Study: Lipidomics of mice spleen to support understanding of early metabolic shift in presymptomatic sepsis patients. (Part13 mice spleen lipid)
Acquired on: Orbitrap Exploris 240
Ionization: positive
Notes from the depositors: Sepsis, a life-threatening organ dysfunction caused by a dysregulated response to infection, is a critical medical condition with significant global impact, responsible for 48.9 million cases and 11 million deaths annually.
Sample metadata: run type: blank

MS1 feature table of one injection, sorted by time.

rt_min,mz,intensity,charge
8.14,681.845,5.1e4,-
8.16,798.262,7.7e4,-
8.16,868.646,7.0e4,2
8.16,1127.168,6.4e4,-
8.16,1014.253,5.6e4,-
8.16,447.346,5.5e4,-
8.16,306.872,4.9e4,-
8.17,662.497,7.8e4,-
8.17,720.537,6.7e4,-
8.17,551.345,6.3e4,-
8.17,830.608,6.0e4,-
8.18,791.569,1.2e5,1
8.18,425.915,9.6e4,-
8.18,905.553,9.4e4,1
8.18,840.123,7.4e4,-
8.18,856.638,6.8e4,-
8.18,593.442,5.8e4,-
8.18,849.884,5.8e4,-
8.19,757.626,1.1e5,-
8.19,779.237,9.6e4,-
8.19,631.393,7.7e4,-
8.19,771.902,7.7e4,-
8.19,739.888,7.0e4,3
8.19,731.535,6.8e4,-
8.19,737.544,6.7e4,-
8.19,584.438,5.4e4,-
8.19,687.507,5.2e4,-
8.19,637.971,5.1e4,-
8.19,408.851,4.8e4,-
8.20,396.284,1.3e5,-
8.20,759.567,1.2e5,-
8.20,820.600,9.7e4,-
8.20,537.148,5.6e4,-
8.20,607.458,5.0e4,-
8.21,837.565,1.9e5,1
8.21,543.842,9.4e4,-
8.21,843.582,9.2e4,-
8.21,406.121,8.5e4,-
8.21,788.911,7.6e4,-
8.21,573.360,7.0e4,-
8.21,735.537,6.9e4,-
8.21,686.506,5.5e4,-
8.21,926.687,5.4e4,-
8.21,227.449,5.3e4,-
8.21,467.819,5.3e4,-
8.21,535.837,5.2e4,-
8.21,793.575,4.8e4,-
8.22,203.086,1.4e5,-
8.22,749.548,9.0e4,1
8.22,675.420,8.9e4,2
8.22,307.950,7.3e4,-
8.22,485.388,6.2e4,-
8.22,529.332,6.1e4,-
8.22,659.480,6.0e4,-
8.22,762.559,5.4e4,-
8.22,953.581,5.0e4,-
8.23,864.641,8.3e4,-
8.23,912.585,7.8e4,-
8.23,811.102,7.2e4,-
8.23,778.915,7.1e4,-
8.23,864.895,6.4e4,-
8.23,1034.678,5.8e4,-
8.23,340.863,5.5e4,-
8.23,759.897,5.5e4,-
8.23,628.464,4.8e4,-
8.24,203.081,8.8e4,-
8.24,743.546,8.5e4,-
8.24,716.520,7.8e4,-
8.24,798.923,7.6e4,-
8.24,587.868,6.7e4,-
8.24,695.524,6.4e4,-
8.24,672.491,5.0e4,-
8.24,682.179,4.9e4,-
8.25,760.221,9.2e4,-
8.25,751.601,7.5e4,-
8.25,499.816,6.5e4,2
8.25,730.534,6.4e4,-
8.25,733.547,5.6e4,-
8.25,540.410,5.2e4,-
8.25,694.520,5.1e4,-
8.25,571.429,5.1e4,-
8.27,720.873,6.2e4,-
8.29,789.482,5.3e4,-
8.30,680.480,1.0e5,1
8.30,573.860,4.9e4,-
8.32,864.395,8.9e4,-
8.32,724.040,6.8e4,-
8.32,299.079,4.9e4,-
8.41,743.545,4.8e4,-
8.44,879.156,4.9e4,-
8.46,789.237,5.5e4,1
8.49,788.232,4.9e4,-
8.54,798.593,4.9e4,2
8.64,878.905,4.8e4,-
8.70,832.605,4.9e4,-
8.73,791.588,5.6e4,-
8.81,834.220,4.9e4,-
8.83,733.549,5.7e4,-
8.86,789.577,5.3e4,-
9.00,654.211,8.7e4,1
